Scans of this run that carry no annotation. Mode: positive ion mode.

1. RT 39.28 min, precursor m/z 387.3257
STRONG [above 10% of base peak]: 201.0889,369.3908. WEAK [below 10%]: 173.1172,201.8302,219.0807,331.1218,370.2315.

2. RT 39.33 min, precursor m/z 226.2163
STRONG [above 10% of base peak]: 150.1664,166.0782,167.1328,208.1813,209.1038. WEAK [below 10%]: 124.0678,128.0938,142.0067,168.0520,169.1646,170.1673.

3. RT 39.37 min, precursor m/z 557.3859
STRONG [above 10% of base peak]: 497.3998,499.4468,501.4651,521.7031,522.5153,539.4474,540.5039,549.1229. WEAK [below 10%]: 245.1818,269.3248,283.2682,311.2899,313.2025,323.2720,371.2483,372.2981,385.3033,427.3350,429.3516,455.2849,472.2103,481.5022,483.4093,493.9950,512.6923,515.6130,525.4039,548.3929.

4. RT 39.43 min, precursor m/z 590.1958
STRONG [above 10% of base peak]: 571.6252,572.5355,573.4692. WEAK [below 10%]: 457.3362,502.2957,505.2378,513.4651,528.4578,529.6801,530.5577,532.4402,553.6652,555.5784.

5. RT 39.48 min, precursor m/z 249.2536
STRONG [above 10% of base peak]: 118.1608,132.1276,231.1960. WEAK [below 10%]: 203.2138.

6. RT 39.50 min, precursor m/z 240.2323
STRONG [above 10% of base peak]: 100.1007,181.2114,222.2250. WEAK [below 10%]: 141.1824,152.1976,155.1513,164.2097,169.2177,178.1539,182.2327,194.1799,195.2185,205.2422,206.1937,211.1879,212.2582.

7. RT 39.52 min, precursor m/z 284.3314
STRONG [above 10% of base peak]: 224.1833,225.1099,226.1455,238.2336,242.2529,248.2213,249.0988,266.1635,267.2401. WEAK [below 10%]: 121.0401,131.0408,133.1083,134.0795,170.1465,180.1852,181.1706,195.2220,200.1026,209.2660,222.9908,230.1956,230.9048,239.1547,240.1111,241.0072,250.1881,256.1954,257.0008.

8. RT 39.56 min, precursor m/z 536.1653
STRONG [above 10% of base peak]: 149.0445,167.0550,281.0505,299.0610,344.9754,359.0276,415.0354. WEAK [below 10%]: 221.0836,223.0629,225.0421,239.0942,326.9648,341.0168,355.0690,503.1067.

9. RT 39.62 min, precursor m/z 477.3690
STRONG [above 10% of base peak]: 403.3821,417.3065,419.3963,445.4480,459.3851,460.4474. WEAK [below 10%]: 136.9767,165.1739,207.1982,257.1713,265.2540,292.2484,357.2853,361.3736,365.3713,367.4182,389.2863,391.3903,393.3052,396.3338,401.2793,404.3936,421.4198,431.4886,432.8600,443.3181,461.3813,469.0582.

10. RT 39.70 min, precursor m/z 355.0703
STRONG [above 10% of base peak]: 267.0198,337.2955. WEAK [below 10%]: 102.0638,137.0852,211.1267,267.8108,269.0830,281.2711,295.3051,299.1945,309.2966,310.2721,311.3442,319.2930,323.3495,338.3768,339.1706.

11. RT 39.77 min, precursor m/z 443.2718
STRONG [above 10% of base peak]: 331.1448,387.2071,443.2693. WEAK [below 10%]: 324.3240.

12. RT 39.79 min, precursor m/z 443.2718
STRONG [above 10% of base peak]: 385.2558,387.2331,425.2781. WEAK [below 10%]: 225.1226,255.1790,281.1277,311.1272,312.3775,313.3584,331.2444,355.3289,357.9769,359.2272,369.2268,383.2379,388.4030,397.4147,407.2336,409.4376,420.9341,426.4237,434.6935.

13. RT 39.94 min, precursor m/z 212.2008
STRONG [above 10% of base peak]: 128.1539,136.1445,138.0074,141.1753,142.1102,153.1387,176.2038. WEAK [below 10%]: 98.0992,111.0581,114.1235,127.0918,129.1260,140.0488,150.1658,156.0970,159.9707,167.1184,168.0264.

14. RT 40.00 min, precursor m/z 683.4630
STRONG [above 10% of base peak]: 341.0593,355.1536,429.1656,624.6056,625.5800,665.4029,666.3466. WEAK [below 10%]: 221.1584,309.3687,351.3840,454.3540,500.5896,502.7426,551.6450,552.7940,563.6998,571.5048,583.4389,585.6746,589.4849,596.4824,599.2488,607.6904,609.5622,623.4613,627.5992,639.3332,652.4523.

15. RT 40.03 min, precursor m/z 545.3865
STRONG [above 10% of base peak]: 457.4656,471.4030,485.4677,487.2551,489.4728,500.5098,527.4293,528.5071. WEAK [below 10%]: 233.0897,267.2176,283.1566,325.2083,341.2922,344.9380,357.3548,397.2321,409.0947,413.3365,415.3653,433.2766,451.4956,469.3370,482.4202,499.4283,509.4619,510.4790,511.5120,537.0051.

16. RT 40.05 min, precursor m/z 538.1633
STRONG [above 10% of base peak]: 149.0444,150.0433,151.0411,167.0550,221.0831,281.0504,282.0506,283.0473,299.0608,300.0611,301.0579,344.9747,345.9748,346.9734,361.0248,417.0331. WEAK [below 10%]: 123.1163,169.0513,223.0669,225.0443,239.0941,241.0907,322.9122,328.9616,343.0155,359.0269,415.0352,419.8514.

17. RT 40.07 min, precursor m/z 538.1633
STRONG [above 10% of base peak]: 283.0215,505.1098,521.1348. WEAK [below 10%]: 281.1106,282.0680,406.4071,503.7249,519.7297.

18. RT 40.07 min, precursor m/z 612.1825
STRONG [above 10% of base peak]: 149.0443,221.0835,223.0798,239.0941,283.0479,285.0086,287.0057,299.0609,301.0579,355.0687,356.0694,357.0663,402.9818,417.0335,420.9911. WEAK [below 10%]: 151.0410,167.0550,222.0842,240.0945,241.0910,281.0504,282.0509,286.0087,300.0613,346.9738,400.9810,415.0364,491.0499.

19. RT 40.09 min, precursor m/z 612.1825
STRONG [above 10% of base peak]: 355.0898,356.1070,357.0959,595.4858. WEAK [below 10%]: 221.0961,269.0455,281.0667,282.1349,283.1616,357.9758,371.1241,373.1592,527.2023,579.1583,593.5549,594.5058.

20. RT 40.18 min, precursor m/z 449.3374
STRONG [above 10% of base peak]: 389.2292,391.3676,413.5040,431.4013,432.4266,433.2498. WEAK [below 10%]: 109.1203,151.1067,165.1447,263.3225,291.2488,295.2830,307.3172,321.2318,323.2405,335.2981,337.3420,347.3022,351.4237,353.1176,355.3902,377.2800,386.2131,387.3412,393.3249,405.3233,414.2108,419.4923.

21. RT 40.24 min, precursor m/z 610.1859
STRONG [above 10% of base peak]: 149.0445,221.0836,239.0941,281.0505,285.0089,299.0610,355.0690,400.9837. WEAK [below 10%]: 167.0551,225.0424,266.9978,344.9755,415.0356,418.9943,489.0540.

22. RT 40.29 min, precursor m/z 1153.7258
STRONG [above 10% of base peak]: 265.1510,380.4295,446.9939,521.5521,522.6561,569.6836,573.3793,605.8313,703.7865,743.4812,789.6429,828.8512,844.6426,846.4226,849.4889,859.7642,885.0190,921.7998,945.4441,967.6890,986.3877,1066.5365,1068.8625,1078.0057,1083.1185,1094.1304,1120.0602,1136.1361.

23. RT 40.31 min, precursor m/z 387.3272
STRONG [above 10% of base peak]: 173.1642,201.1127,201.7829,219.1032,369.2684,370.3757. WEAK [below 10%]: 135.1555,183.1278,217.1689,243.1848,255.1954,327.2706,329.2608,331.2718.

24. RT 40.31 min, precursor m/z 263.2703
STRONG [above 10% of base peak]: 132.1379,187.0511.

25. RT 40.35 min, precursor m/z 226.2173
STRONG [above 10% of base peak]: 86.1010,141.1095,150.1425,166.1086,167.1866,208.1796,209.1579. WEAK [below 10%]: 100.0887,122.1652,136.1556,155.1597,184.1111,190.0880,198.1721.

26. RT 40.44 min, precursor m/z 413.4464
STRONG [above 10% of base peak]: 129.0515,255.2147,269.2596,273.2322,301.2424,302.2593,313.2126,325.3041,353.3931,377.3402,395.2564,396.2740. WEAK [below 10%]: 195.1210,223.1631,227.1387,237.2070,271.1754,283.2104,287.3109,297.2383,298.3608,311.2942,323.2525,355.3286,371.2146,372.2647,378.4559,397.2057.

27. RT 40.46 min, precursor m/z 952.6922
STRONG [above 10% of base peak]: 227.1372,255.1919,935.8674. WEAK [below 10%]: 487.3656,515.4886,681.4575,935.0092.

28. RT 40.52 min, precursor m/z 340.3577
STRONG [above 10% of base peak]: 268.3187,322.3417,323.3398. WEAK [below 10%]: 123.1625,180.1974,181.1826,193.1780,209.2186,211.2462,212.1232,234.0309,239.2826,278.2795,281.1983,285.1396,304.3155,308.3185,310.2913.

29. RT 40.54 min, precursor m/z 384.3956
STRONG [above 10% of base peak]: 323.3301. WEAK [below 10%]: 95.9561,146.9996,157.1648,202.2196,222.8822,294.1876,310.3099,323.7870,366.3750.

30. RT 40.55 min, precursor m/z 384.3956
STRONG [above 10% of base peak]: 323.3319,367.4014. WEAK [below 10%]: 154.1020,170.1266,267.1766,324.2989,325.2451,338.3921,342.3094,349.3270,356.3802.

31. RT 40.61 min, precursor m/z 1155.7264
STRONG [above 10% of base peak]: 260.0377,286.3117,413.3681,543.6340,692.1755,705.2280,729.5121,777.6658,822.6879,828.1022,831.9481,852.4354,857.4406,865.0675,931.7059,946.4418,952.5396,1000.4127,1039.9148,1067.9525,1071.0627,1081.9854,1093.8635,1112.1208,1118.6980,1124.5322,1137.8035,1138.9592.

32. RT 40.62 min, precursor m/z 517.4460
STRONG [above 10% of base peak]: 251.1975,363.3226,405.3201,517.4452. WEAK [below 10%]: 98.0962,140.1066,331.2594,333.2754,389.3380,390.2970,443.3839,445.4006,446.3591,502.4214.

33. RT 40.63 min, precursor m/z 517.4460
STRONG [above 10% of base peak]: 363.3785,405.3768,502.6045. WEAK [below 10%]: 251.1548,406.2295,445.4896,499.3919,500.4492.

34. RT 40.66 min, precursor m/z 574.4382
STRONG [above 10% of base peak]: 514.3885,515.3935,516.5562,518.4262,538.6119,539.4923,542.2552,556.3955,557.4032,565.7723. WEAK [below 10%]: 249.2319,263.1926,387.2312,445.3935,447.5469,461.4942,462.4711,473.4847,487.5742,489.3558,493.5020,501.5443,527.7809,529.6927,531.4312,537.5587,542.9302,566.5094.

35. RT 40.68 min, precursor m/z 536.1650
STRONG [above 10% of base peak]: 149.0446,167.0551,281.0507,299.0612,344.9756,359.0279,415.0357. WEAK [below 10%]: 221.0838,223.0631,225.0424,239.0943,326.9647,341.0171,355.0687,503.1068.

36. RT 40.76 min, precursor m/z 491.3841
STRONG [above 10% of base peak]: 403.0645,431.3021,433.4736,435.3699,473.4181,474.4464,482.9183. WEAK [below 10%]: 125.1213,237.1014,323.1715,333.3720,357.3092,371.3371,379.3434,393.4557,404.1255,405.9154,407.2032,412.9652,415.4268,417.3539,427.3689,432.3693,443.4471,447.1982,455.5561,456.4697,461.4271.

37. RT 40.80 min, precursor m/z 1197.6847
STRONG [above 10% of base peak]: 336.0656,884.6036,1197.6809. WEAK [below 10%]: 132.9869,226.0679,704.5413,722.5498,744.5318,866.5960,1179.6713.

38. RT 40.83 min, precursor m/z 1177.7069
STRONG [above 10% of base peak]: 884.6058,885.6077,886.6103,1133.7151. WEAK [below 10%]: 724.5530,1159.6935,1177.7086.

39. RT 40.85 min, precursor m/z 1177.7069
STRONG [above 10% of base peak]: 884.8054,885.7666,886.7529. WEAK [below 10%]: 887.6632,1133.9130,1159.9841.

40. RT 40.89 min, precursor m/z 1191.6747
STRONG [above 10% of base peak]: 170.9960,261.0273,279.0381,380.2462,884.6037,900.5778. WEAK [below 10%]: 98.9749,158.9961,185.0104,194.9960,201.0062,213.0061,219.0168,321.0481,392.2492,394.2627,434.2567,542.2983,722.5544,1147.6890.

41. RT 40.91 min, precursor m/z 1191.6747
STRONG [above 10% of base peak]: 542.3773,884.8610,900.7174. WEAK [below 10%]: 380.3375,662.5344,762.7142,780.7546,882.6708,1173.8307.

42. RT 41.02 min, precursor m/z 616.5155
STRONG [above 10% of base peak]: 358.0693,359.1693,476.4547,489.2897,529.5878,531.2681,556.1553,557.6271,558.7523,580.6304,581.4602,598.6055,599.5602,607.4810,608.1860. WEAK [below 10%]: 211.1454,371.2537,376.1797,407.9978,442.2584,503.3701,538.6732,556.8750,559.8622,567.5315,570.6120,583.4713,585.5904.

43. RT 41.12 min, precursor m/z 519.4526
STRONG [above 10% of base peak]: 364.4257,365.4297,405.3830,406.3620,407.3646,501.5677,504.4923. WEAK [below 10%]: 251.2986,252.1697,363.4268,408.2359,435.4547,445.4591,446.5168,447.4960,459.3366,461.2014,463.4448,473.5159,475.4305,502.4785,503.5425.

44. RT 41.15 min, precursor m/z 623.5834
STRONG [above 10% of base peak]: 286.1592,337.3723,339.2743,535.3548,547.6300,563.3364,567.4196,605.4852,606.4930,623.5812. WEAK [below 10%]: 228.1647,267.1124,269.1576,287.1119,371.2048,391.4326,395.2939,477.2012,493.1934,523.3809,531.7595,539.1455,549.3828,561.4116,565.5841,587.4698,591.4173,614.6951.

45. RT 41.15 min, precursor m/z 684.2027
STRONG [above 10% of base peak]: 149.0444,221.0835,225.0422,239.0940,264.2679,265.2713,281.0508,285.0088,299.0609,341.0168,355.0688,359.0275,400.9831,429.0875. WEAK [below 10%]: 167.0551,184.0728,223.0629,252.2680,253.2706,266.9989,295.1032,415.0359,418.9953,475.0002,500.4427,501.4453,552.6050,624.4308.

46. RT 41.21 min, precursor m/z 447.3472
STRONG [above 10% of base peak]: 99.1138,141.0859,289.1945,307.1992,391.2570,429.3673,430.3501,431.1141. WEAK [below 10%]: 139.0985,149.0624,167.0880,195.1480,293.1830,305.3396,308.0953,321.3264,335.1860,343.1160,359.2926,363.3927,387.2550,388.0965,389.4731,401.3868,403.3032,411.3803,415.4781,438.9373.

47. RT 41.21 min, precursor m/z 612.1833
STRONG [above 10% of base peak]: 149.0443,221.0835,223.0797,239.0940,281.0508,285.0085,286.0088,287.0057,299.0610,301.0578,355.0688,356.0693,357.0666,402.9814,417.0338,420.9917. WEAK [below 10%]: 151.0409,167.0549,222.0846,225.0424,240.0946,241.0907,282.0520,283.0471,300.0610,344.9745,346.9734,400.9837.

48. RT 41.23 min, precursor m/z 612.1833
STRONG [above 10% of base peak]: 355.1050,356.1261,357.0931,595.4458. WEAK [below 10%]: 221.1583,223.0058,267.0901,281.0925,283.1426,357.8191,371.1020,373.2097,417.1259,552.5048,579.3729,594.5718.

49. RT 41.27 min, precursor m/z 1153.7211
STRONG [above 10% of base peak]: 369.1335,520.7324,524.8774,527.7036,538.6011,593.4942,627.7477,655.4243,710.3014,716.7088,717.4353,719.7891,743.5533,823.1539,845.8364,847.0765,917.6345,944.4907,981.9301,988.6187,1005.6288,1008.1497,1015.9374,1022.1545,1066.6461,1092.0261,1122.3252,1135.9098.

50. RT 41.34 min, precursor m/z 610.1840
STRONG [above 10% of base peak]: 149.0446,221.0836,239.0942,281.0505,285.0090,299.0612,355.0691,415.0356. WEAK [below 10%]: 167.0551,225.0423,266.9982,344.9757,400.9839,418.9943,489.0547.

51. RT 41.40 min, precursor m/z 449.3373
STRONG [above 10% of base peak]: 391.3903,413.5016,431.4336,432.3292,433.1955. WEAK [below 10%]: 109.1433,123.0756,142.1750,207.1988,290.3109,291.3149,293.2419,295.3068,308.3733,321.2361,323.1690,335.2687,337.1459,347.3842,361.2007,375.4013,387.4325,389.2709,393.3527,405.1168,420.8498,421.4563,440.9399.

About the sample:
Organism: Homo sapiens
Mass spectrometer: LTQ Orbitrap Velos
Method: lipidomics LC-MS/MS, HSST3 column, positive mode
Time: 12 h
Material: primary lung fibroblasts
Treatment: mock infection (control)
Title: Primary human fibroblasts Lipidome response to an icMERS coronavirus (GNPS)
